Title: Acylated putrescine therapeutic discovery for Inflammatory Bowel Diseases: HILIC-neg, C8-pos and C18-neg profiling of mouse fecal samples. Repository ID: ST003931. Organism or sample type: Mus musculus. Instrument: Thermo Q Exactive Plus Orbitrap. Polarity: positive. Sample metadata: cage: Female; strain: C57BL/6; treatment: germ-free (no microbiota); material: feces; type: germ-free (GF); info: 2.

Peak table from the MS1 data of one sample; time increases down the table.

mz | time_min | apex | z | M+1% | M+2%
252.997 | 3.69 | 6.2e5 | - | - | -
348.275 | 3.69 | 3.8e5 | - | - | -
555.318 | 3.69 | 2.6e5 | 1 | 36 | -
369.254 | 3.69 | 2.3e5 | - | - | -
439.315 | 3.69 | 2.2e5 | 1 | 32 | -
386.254 | 3.69 | 1.1e6 | 1 | 20 | -
328.248 | 3.69 | 4.0e5 | 1 | 17 | -
309.205 | 3.69 | 2.6e5 | - | - | -
528.339 | 3.70 | 4.6e5 | 1 | 21 | -
572.367 | 3.70 | 2.8e5 | 1 | 32 | -
279.217 | 3.71 | 2.7e5 | - | - | -
541.349 | 3.71 | 3.9e5 | 1 | 32 | -
301.199 | 3.71 | 2.6e5 | - | - | -
399.262 | 3.72 | 7.2e5 | - | - | -
386.290 | 3.72 | 6.7e5 | 1 | 21 | -
371.241 | 3.72 | 4.0e5 | - | - | -
353.230 | 3.72 | 3.8e5 | - | - | -
454.234 | 3.72 | 3.2e5 | - | - | -
390.358 | 3.72 | 2.9e5 | 1 | 25 | -
277.144 | 3.72 | 2.4e5 | - | - | -
506.282 | 3.72 | 2.3e5 | - | - | -
235.170 | 3.72 | 3.9e5 | - | - | -
615.339 | 3.72 | 3.7e5 | 1 | 40 | -
573.329 | 3.72 | 3.1e5 | 1 | 34 | -
420.249 | 3.72 | 2.6e5 | - | - | -
432.242 | 3.72 | 2.5e5 | - | - | -
416.301 | 3.73 | 3.6e5 | - | - | -
523.292 | 3.73 | 2.9e5 | - | - | -
363.291 | 3.73 | 2.3e5 | - | - | -
383.267 | 3.73 | 1.0e6 | - | - | -
497.333 | 3.73 | 4.1e5 | 1 | 26 | -
519.315 | 3.73 | 7.3e5 | 1 | 22 | -
585.329 | 3.74 | 1.2e6 | 1 | 32 | 7
273.206 | 3.74 | 3.1e5 | - | - | -
548.326 | 3.74 | 3.0e5 | - | - | -
412.306 | 3.74 | 2.5e5 | - | - | -
553.339 | 3.74 | 7.8e5 | 1 | 37 | 9
417.252 | 3.74 | 2.4e5 | - | - | -
573.292 | 3.75 | 3.9e5 | 1 | 41 | -
399.181 | 3.75 | 3.8e5 | 1 | 23 | -
553.295 | 3.75 | 3.0e5 | 1 | 36 | -
263.056 | 3.75 | 2.2e5 | - | - | -
359.189 | 3.75 | 6.3e5 | 1 | 20 | -
421.304 | 3.75 | 6.2e5 | 1 | 24 | -
619.311 | 3.75 | 4.9e5 | 1 | 40 | -
377.200 | 3.75 | 2.9e5 | - | - | -
339.178 | 3.75 | 2.4e5 | - | - | -
223.064 | 3.76 | 1.1e6 | - | - | -
399.322 | 3.76 | 9.6e5 | 1 | 27 | -
542.284 | 3.76 | 8.8e5 | 1 | 33 | -
622.234 | 3.76 | 2.4e5 | 1 | 34 | -
646.438 | 3.77 | 1.0e6 | 1 | 34 | 9
690.464 | 3.77 | 6.6e5 | 1 | 41 | 9
528.318 | 3.77 | 5.6e5 | 1 | 33 | -
1097.536 | 3.77 | 2.9e5 | 1 | 55 | -
689.347 | 3.77 | 2.8e5 | 1 | 42 | -
253.142 | 3.77 | 2.5e5 | - | - | -
591.316 | 3.77 | 2.4e5 | - | - | -
510.258 | 3.77 | 1.4e6 | 1 | 31 | -
560.263 | 3.77 | 1.3e6 | 1 | 31 | -
569.334 | 3.77 | 9.7e5 | 1 | 40 | -
317.172 | 3.77 | 9.3e5 | 1 | 21 | -
384.275 | 3.77 | 7.2e5 | - | - | -
554.246 | 3.77 | 6.5e5 | 1 | 29 | -
474.296 | 3.77 | 5.3e5 | 1 | 24 | -
514.292 | 3.77 | 3.7e5 | - | - | -
311.185 | 3.77 | 3.8e5 | - | - | -
734.490 | 3.77 | 3.2e5 | 1 | 37 | -
398.275 | 3.77 | 3.2e5 | - | - | -
263.125 | 3.77 | 2.5e5 | - | - | -
422.171 | 3.77 | 2.3e5 | - | - | -
397.306 | 3.78 | 5.8e5 | - | - | -
405.309 | 3.78 | 5.7e5 | 1 | 24 | -
376.262 | 3.78 | 3.7e5 | 2 | 43 | -
375.322 | 3.78 | 2.9e5 | - | - | -
414.322 | 3.78 | 7.8e5 | 1 | 28 | -
227.201 | 3.78 | 4.0e5 | 1 | 25 | -
478.263 | 3.78 | 2.3e5 | - | - | -
420.288 | 3.79 | 3.0e5 | - | - | -
408.274 | 3.79 | 2.3e5 | - | - | -
359.327 | 3.79 | 9.7e5 | 1 | 21 | -
563.337 | 3.79 | 7.8e5 | 1 | 32 | -
282.172 | 3.79 | 3.9e5 | 2 | 42 | -
570.385 | 3.80 | 6.6e5 | 1 | 29 | -
254.212 | 3.80 | 1.1e6 | - | - | -
332.290 | 3.80 | 6.8e5 | 1 | 20 | -
243.196 | 3.80 | 6.2e5 | 1 | 14 | -
242.284 | 3.80 | 5.4e5 | 1 | 21 | -
366.264 | 3.80 | 4.9e5 | 1 | 23 | -
371.241 | 3.80 | 4.5e5 | 1 | 25 | -
586.380 | 3.80 | 3.2e5 | 1 | 34 | -
555.282 | 3.80 | 2.8e5 | - | - | -
285.206 | 3.80 | 2.7e5 | - | - | -
305.280 | 3.80 | 2.3e5 | - | - | -
906.498 | 3.80 | 2.3e5 | - | - | -
253.180 | 3.81 | 5.5e5 | 1 | 26 | -
243.159 | 3.81 | 4.2e5 | 1 | 15 | -
225.149 | 3.81 | 3.3e5 | - | - | -
256.227 | 3.81 | 1.3e6 | 1 | 17 | -
342.264 | 3.81 | 1.2e6 | 1 | 22 | -
417.252 | 3.81 | 2.6e5 | - | - | -
461.302 | 3.82 | 2.5e5 | - | - | -
256.300 | 3.83 | 3.8e5 | - | - | -
318.301 | 3.83 | 3.2e5 | - | - | -
227.162 | 3.83 | 3.1e5 | - | - | -
577.356 | 3.83 | 5.3e5 | 1 | 29 | -
442.317 | 3.83 | 5.1e5 | 1 | 31 | -
385.283 | 3.83 | 2.5e5 | - | - | -
717.387 | 3.83 | 2.3e5 | 1 | 45 | -
454.316 | 3.84 | 6.8e5 | 1 | 28 | -
301.293 | 3.84 | 3.7e5 | - | - | -
301.285 | 3.84 | 3.0e5 | - | - | -
237.185 | 3.84 | 2.8e5 | - | - | -
589.300 | 3.85 | 5.7e5 | 1 | 34 | -
660.453 | 3.85 | 1.3e6 | 1 | 35 | 9
704.480 | 3.85 | 7.5e5 | 1 | 45 | 11
365.316 | 3.85 | 8.2e5 | 1 | 25 | -
367.332 | 3.85 | 3.6e5 | 1 | 30 | -
404.297 | 3.85 | 3.6e5 | - | - | -
387.298 | 3.85 | 2.6e5 | - | - | -
299.162 | 3.85 | 2.2e5 | - | - | -
405.283 | 3.86 | 6.3e5 | 2 | 48 | -
748.506 | 3.86 | 3.7e5 | 1 | 47 | -
423.320 | 3.86 | 2.7e5 | 1 | 26 | -
268.227 | 3.86 | 2.5e5 | - | - | -
555.310 | 3.86 | 7.3e5 | 1 | 31 | -
347.306 | 3.86 | 6.8e5 | - | - | -
383.270 | 3.86 | 5.3e5 | 2 | 43 | -
427.296 | 3.86 | 4.8e5 | - | - | -
401.338 | 3.86 | 2.9e5 | - | - | -
603.319 | 3.86 | 2.6e5 | 1 | 47 | -
419.288 | 3.86 | 2.6e5 | - | - | -
272.222 | 3.87 | 7.9e5 | 1 | 19 | -
407.325 | 3.87 | 6.7e5 | 1 | 27 | -
386.290 | 3.87 | 5.5e5 | - | - | -
449.309 | 3.87 | 3.1e5 | 2 | 63 | -
290.269 | 3.87 | 3.0e5 | - | - | -
416.337 | 3.87 | 3.5e5 | 1 | 36 | -
409.256 | 3.88 | 8.1e5 | 1 | 26 | -
312.194 | 3.88 | 3.8e5 | 1 | 23 | -
427.798 | 3.88 | 2.8e5 | - | - | -
628.427 | 3.88 | 4.3e5 | 1 | 28 | -
550.341 | 3.88 | 2.3e5 | 1 | 27 | -
327.078 | 3.89 | 9.4e5 | - | - | -
444.296 | 3.89 | 5.8e5 | 1 | 25 | -
372.348 | 3.89 | 5.2e5 | - | - | -
310.235 | 3.89 | 7.7e5 | 1 | 17 | -
609.364 | 3.89 | 2.6e5 | 1 | 36 | -
278.209 | 3.89 | 2.2e5 | - | - | -
688.449 | 3.90 | 2.3e5 | - | - | -
297.243 | 3.90 | 1.3e6 | 1 | 20 | -
279.232 | 3.90 | 1.1e6 | 1 | 21 | -
337.235 | 3.90 | 1.0e6 | 1 | 20 | -
315.253 | 3.90 | 7.1e5 | 1 | 24 | -
269.173 | 3.90 | 4.5e5 | 1 | 19 | -
601.301 | 3.90 | 4.0e5 | 1 | 40 | -
644.422 | 3.90 | 2.5e5 | - | - | -
430.293 | 3.91 | 6.2e5 | 1 | 25 | -
425.338 | 3.91 | 4.6e5 | 1 | 26 | -
689.347 | 3.92 | 5.0e5 | 1 | 37 | -
464.283 | 3.92 | 1.2e6 | 1 | 33 | 6
500.305 | 3.92 | 4.7e5 | 1 | 36 | -
272.259 | 3.92 | 4.6e5 | - | - | -
635.398 | 3.92 | 3.4e5 | 1 | 34 | -
718.496 | 3.93 | 9.0e5 | 1 | 38 | 10
444.332 | 3.93 | 4.4e5 | 1 | 25 | -
338.267 | 3.93 | 2.8e5 | - | - | -
522.288 | 3.93 | 2.4e5 | - | - | -
674.469 | 3.93 | 1.3e6 | 1 | 37 | 12
434.883 | 3.93 | 8.9e5 | 1 | 11 | -
447.915 | 3.93 | 6.8e5 | - | - | -
450.874 | 3.93 | 6.8e5 | 1 | 14 | -
390.278 | 3.93 | 5.9e5 | 2 | 52 | -
482.294 | 3.93 | 4.8e5 | 1 | 40 | -
270.243 | 3.93 | 2.6e5 | - | - | -
461.931 | 3.93 | 2.3e5 | - | - | -
454.868 | 3.93 | 1.0e6 | 1 | 9 | 46
434.304 | 3.93 | 8.9e5 | 2 | 41 | -
387.193 | 3.93 | 5.4e5 | - | - | -
762.522 | 3.93 | 4.4e5 | 1 | 40 | -
445.918 | 3.93 | 3.2e5 | - | - | -
451.909 | 3.93 | 2.5e5 | - | - | -
539.323 | 3.94 | 2.6e5 | - | - | -
333.204 | 3.94 | 2.3e5 | - | - | -
412.291 | 3.94 | 7.8e5 | 2 | 42 | -
409.175 | 3.94 | 3.8e5 | - | - | -
546.310 | 3.94 | 3.5e5 | 1 | 37 | -
478.330 | 3.94 | 3.4e5 | 2 | 60 | -
806.548 | 3.94 | 2.3e5 | - | - | -
349.238 | 3.94 | 2.3e5 | - | - | -
240.232 | 3.95 | 3.9e5 | 1 | 19 | -
270.207 | 3.95 | 3.9e5 | - | - | -
382.295 | 3.95 | 3.9e5 | 1 | 21 | -
449.912 | 3.96 | 4.7e5 | - | - | -
399.272 | 3.96 | 3.7e5 | 1 | 17 | -
313.238 | 3.96 | 3.6e5 | 1 | 23 | -
257.175 | 3.96 | 2.7e5 | - | - | -
286.274 | 3.96 | 3.5e5 | 1 | 18 | -
702.409 | 3.96 | 3.2e5 | 1 | 43 | -
575.327 | 3.96 | 2.8e5 | 1 | 33 | -
702.464 | 3.96 | 2.5e5 | 1 | 50 | -
411.359 | 3.97 | 2.2e5 | - | - | -
686.469 | 3.98 | 2.8e5 | 1 | 35 | -
234.162 | 3.98 | 2.4e5 | - | - | -
323.222 | 3.98 | 2.3e5 | - | - | -
746.491 | 3.98 | 2.3e5 | 1 | 49 | -
453.369 | 3.98 | 8.8e5 | 1 | 29 | -
387.358 | 3.98 | 5.1e5 | 1 | 23 | -
439.353 | 3.99 | 7.6e5 | 1 | 30 | -
568.312 | 3.99 | 6.8e5 | 1 | 31 | -
286.238 | 3.99 | 4.2e5 | 1 | 15 | -
392.278 | 3.99 | 3.4e5 | 1 | 27 | -
544.312 | 3.99 | 2.6e5 | 1 | 41 | -
492.328 | 3.99 | 2.6e5 | 2 | 59 | -
343.154 | 3.99 | 2.5e5 | - | - | -
308.221 | 3.99 | 2.4e5 | - | - | -
408.395 | 4.00 | 8.3e5 | 1 | 24 | -
946.529 | 4.01 | 1.1e6 | 1 | 60 | 21
235.169 | 4.01 | 1.4e6 | 1 | 17 | -
732.511 | 4.01 | 8.9e5 | 1 | 38 | 12
335.219 | 4.01 | 7.8e5 | 1 | 20 | -
295.227 | 4.01 | 6.6e5 | 1 | 17 | -
330.264 | 4.01 | 6.1e5 | 1 | 17 | -
776.537 | 4.01 | 4.4e5 | 1 | 39 | -
412.306 | 4.01 | 4.4e5 | 1 | 28 | -
525.307 | 4.01 | 3.0e5 | - | - | -
388.772 | 4.01 | 2.8e5 | 2 | 54 | -
375.272 | 4.01 | 2.6e5 | 2 | 50 | -
367.246 | 4.02 | 1.0e6 | 1 | 20 | -
410.325 | 4.02 | 1.0e6 | 1 | 30 | -
397.286 | 4.02 | 8.6e5 | 2 | 39 | -
388.342 | 4.02 | 7.8e5 | 1 | 25 | -
327.253 | 4.02 | 6.3e5 | 1 | 21 | -
291.196 | 4.02 | 3.6e5 | - | - | -
493.281 | 4.02 | 3.3e5 | 1 | 25 | -
366.759 | 4.02 | 2.2e5 | - | - | -
221.117 | 4.02 | 1.3e6 | 1 | 16 | -
419.299 | 4.02 | 1.1e6 | 2 | 42 | -
463.325 | 4.02 | 9.8e5 | 2 | 53 | -
238.144 | 4.02 | 7.9e5 | - | - | -
820.563 | 4.02 | 2.5e5 | 1 | 51 | -
441.312 | 4.02 | 1.1e6 | 2 | 48 | -
485.338 | 4.02 | 7.0e5 | 2 | 57 | -
331.188 | 4.02 | 3.8e5 | 1 | 20 | -
364.284 | 4.02 | 2.4e5 | - | - | -
507.351 | 4.03 | 4.2e5 | 2 | 58 | -
458.348 | 4.03 | 4.2e5 | 1 | 36 | -
228.269 | 4.03 | 1.0e6 | 1 | 15 | -
358.295 | 4.03 | 3.6e5 | - | - | -
346.332 | 4.03 | 3.0e5 | - | - | -
394.296 | 4.05 | 1.0e6 | 1 | 20 | -
409.342 | 4.05 | 4.5e5 | 1 | 28 | -
271.190 | 4.05 | 2.9e5 | - | - | -
313.144 | 4.05 | 2.3e5 | - | - | -
297.083 | 4.06 | 3.2e5 | - | - | -
411.283 | 4.06 | 3.0e5 | - | - | -
409.312 | 4.06 | 2.6e5 | - | - | -
433.296 | 4.06 | 2.5e5 | 2 | 46 | -
337.075 | 4.06 | 2.5e5 | - | - | -
223.064 | 4.06 | 6.6e5 | - | - | -
242.284 | 4.06 | 5.6e5 | - | - | -
256.227 | 4.07 | 9.7e5 | - | - | -
408.309 | 4.07 | 9.0e5 | - | - | -
647.510 | 4.07 | 8.8e5 | 1 | 39 | 13
398.327 | 4.07 | 4.8e5 | 1 | 31 | -
306.204 | 4.07 | 3.5e5 | - | - | -
438.320 | 4.07 | 8.5e5 | 1 | 27 | -
315.195 | 4.07 | 3.0e5 | - | - | -
692.402 | 4.07 | 2.8e5 | - | - | -
329.325 | 4.08 | 1.0e6 | 1 | 11 | -
521.349 | 4.08 | 3.1e5 | 2 | 57 | -
507.378 | 4.08 | 2.8e5 | - | - | -
352.321 | 4.08 | 7.1e5 | - | - | -
332.280 | 4.08 | 3.6e5 | - | - | -
702.408 | 4.08 | 2.7e5 | - | - | -
251.201 | 4.08 | 2.6e5 | - | - | -
376.306 | 4.09 | 6.7e5 | 1 | 25 | -
420.332 | 4.09 | 6.0e5 | 1 | 26 | -
386.327 | 4.09 | 5.9e5 | - | - | -
344.316 | 4.09 | 5.2e5 | 1 | 23 | -
406.293 | 4.09 | 3.6e5 | - | - | -
508.384 | 4.09 | 2.4e5 | 1 | 24 | -
424.342 | 4.09 | 2.4e5 | - | - | -
293.211 | 4.09 | 6.9e5 | 1 | 21 | -
464.359 | 4.09 | 3.7e5 | 1 | 28 | -
275.201 | 4.09 | 2.7e5 | - | - | -
514.332 | 4.10 | 2.2e5 | 2 | 50 | -
395.780 | 4.10 | 3.6e5 | 2 | 48 | -
343.132 | 4.10 | 3.2e5 | 1 | 23 | -
660.341 | 4.11 | 7.9e5 | 1 | 40 | -
790.553 | 4.11 | 3.6e5 | 1 | 47 | 18
369.262 | 4.11 | 3.4e5 | 1 | 25 | -
448.319 | 4.11 | 1.3e6 | 2 | 53 | -
470.333 | 4.11 | 1.2e6 | 2 | 50 | -
310.201 | 4.11 | 1.2e6 | 1 | 20 | -
373.767 | 4.11 | 1.1e6 | 2 | 34 | -
492.346 | 4.11 | 1.1e6 | 2 | 51 | -
382.280 | 4.11 | 9.2e5 | 2 | 41 | -
514.359 | 4.11 | 8.1e5 | 2 | 51 | -
404.293 | 4.11 | 8.1e5 | 2 | 41 | -
321.150 | 4.11 | 4.2e5 | 1 | 18 | -
426.307 | 4.12 | 1.3e6 | 2 | 43 | -
536.372 | 4.12 | 5.0e5 | 2 | 50 | -
298.347 | 4.12 | 4.2e5 | 1 | 21 | -
594.328 | 4.12 | 3.5e5 | 1 | 45 | -
834.579 | 4.12 | 2.8e5 | - | - | -
247.169 | 4.12 | 2.3e5 | - | - | -
269.248 | 4.12 | 3.8e5 | 1 | 21 | -
350.306 | 4.12 | 3.2e5 | - | - | -
418.292 | 4.13 | 2.2e5 | - | - | -
284.295 | 4.13 | 8.0e5 | 1 | 20 | -
324.251 | 4.13 | 7.3e5 | - | - | -
414.322 | 4.13 | 5.5e5 | 1 | 38 | -
298.274 | 4.14 | 8.9e5 | 1 | 19 | -
320.256 | 4.14 | 6.7e5 | 1 | 22 | -
273.185 | 4.14 | 6.1e5 | 1 | 22 | -
280.264 | 4.14 | 4.8e5 | 1 | 18 | -
302.269 | 4.14 | 4.2e5 | 1 | 22 | -
644.401 | 4.14 | 3.1e5 | 1 | 35 | -
222.183 | 4.14 | 2.9e5 | - | - | -
296.259 | 4.14 | 2.6e5 | - | - | -
285.243 | 4.16 | 6.8e5 | 1 | 20 | -
247.227 | 4.16 | 5.2e5 | - | - | -
440.304 | 4.16 | 3.8e5 | 2 | 56 | -
638.391 | 4.16 | 3.6e5 | 1 | 42 | -
462.317 | 4.16 | 2.6e5 | 2 | 46 | -
271.227 | 4.16 | 2.5e5 | - | - | -
423.358 | 4.16 | 2.6e5 | 1 | 30 | -
368.316 | 4.17 | 9.8e5 | 1 | 25 | -
390.298 | 4.17 | 9.4e5 | 1 | 26 | -
550.369 | 4.17 | 3.5e5 | 2 | 57 | -
384.311 | 4.19 | 3.0e5 | - | - | -
367.332 | 4.19 | 6.5e5 | 1 | 27 | -
267.196 | 4.19 | 4.5e5 | - | - | -
459.356 | 4.19 | 3.5e5 | - | - | -
564.394 | 4.20 | 3.0e5 | - | - | -
307.188 | 4.20 | 2.4e5 | - | - | -
804.569 | 4.21 | 1.4e6 | 1 | 46 | 13
499.855 | 4.21 | 6.4e5 | - | - | -
521.869 | 4.21 | 6.0e5 | - | - | -
565.393 | 4.21 | 5.2e5 | 2 | 54 | -
467.385 | 4.21 | 3.0e5 | - | - | -
587.406 | 4.21 | 2.2e5 | 2 | 62 | -
455.327 | 4.22 | 1.3e6 | 1 | 22 | -
402.788 | 4.22 | 1.1e6 | 2 | 42 | -
477.341 | 4.22 | 1.4e6 | 2 | 54 | -
499.354 | 4.22 | 1.2e6 | 1 | 21 | -
521.367 | 4.22 | 1.1e6 | - | - | -
543.380 | 4.22 | 8.0e5 | 2 | 64 | -
241.216 | 4.22 | 3.1e5 | - | - | -
317.209 | 4.22 | 1.3e6 | 1 | 21 | -
433.314 | 4.22 | 9.7e5 | 2 | 44 | -
573.879 | 4.22 | 2.3e5 | 2 | 67 | -
946.529 | 4.23 | 8.3e5 | 1 | 71 | 22
455.829 | 4.23 | 6.4e5 | 2 | 43 | -
257.211 | 4.23 | 1.2e6 | 1 | 15 | -
275.222 | 4.23 | 6.6e5 | 1 | 19 | -
422.326 | 4.23 | 5.2e5 | - | - | -
308.280 | 4.23 | 3.2e5 | - | - | -
510.287 | 4.23 | 3.1e5 | 1 | 33 | -
293.175 | 4.23 | 2.3e5 | - | - | -
522.370 | 4.23 | 2.3e5 | - | - | -
273.206 | 4.24 | 5.9e5 | - | - | -
291.253 | 4.24 | 4.6e5 | - | - | -
400.281 | 4.24 | 2.9e5 | 1 | 20 | -
253.216 | 4.25 | 5.2e5 | 1 | 17 | -
329.211 | 4.25 | 3.5e5 | - | - | -
502.317 | 4.26 | 2.5e5 | 1 | 26 | -
371.327 | 4.26 | 1.2e6 | 1 | 23 | -
393.308 | 4.26 | 4.8e5 | - | - | -
426.321 | 4.27 | 3.0e5 | 1 | 33 | -
460.294 | 4.27 | 2.3e5 | - | - | -
335.165 | 4.28 | 8.8e5 | 1 | 20 | -
491.338 | 4.28 | 2.5e5 | - | - | -
366.300 | 4.28 | 6.9e5 | 1 | 26 | -
357.147 | 4.28 | 6.1e5 | 1 | 21 | -
469.325 | 4.28 | 5.0e5 | - | - | -
255.279 | 4.28 | 3.1e5 | - | - | -
369.125 | 4.28 | 2.3e5 | - | - | -
342.337 | 4.29 | 9.4e5 | 1 | 22 | -
388.282 | 4.29 | 3.8e5 | 1 | 29 | -
579.390 | 4.29 | 3.6e5 | 2 | 72 | -
580.887 | 4.29 | 2.5e5 | 2 | 65 | -
468.389 | 4.30 | 3.6e5 | 1 | 24 | -
437.374 | 4.31 | 1.3e6 | 1 | 27 | -
459.356 | 4.31 | 6.4e5 | 1 | 24 | -
309.204 | 4.31 | 4.1e5 | - | - | -
318.264 | 4.31 | 2.7e5 | - | - | -
467.385 | 4.31 | 3.9e5 | - | - | -
451.390 | 4.31 | 2.3e5 | 1 | 36 | -
404.338 | 4.32 | 3.1e5 | 1 | 25 | -
659.413 | 4.32 | 8.2e5 | 1 | 38 | 12
373.295 | 4.32 | 7.1e5 | 1 | 24 | -
403.233 | 4.32 | 4.4e5 | - | - | -
346.278 | 4.32 | 3.4e5 | - | - | -
572.401 | 4.33 | 9.1e5 | - | - | -
356.288 | 4.33 | 3.4e5 | - | - | -
654.458 | 4.33 | 2.7e5 | 1 | 45 | -
287.222 | 4.33 | 1.1e6 | - | - | -
374.363 | 4.33 | 5.1e5 | 1 | 25 | -
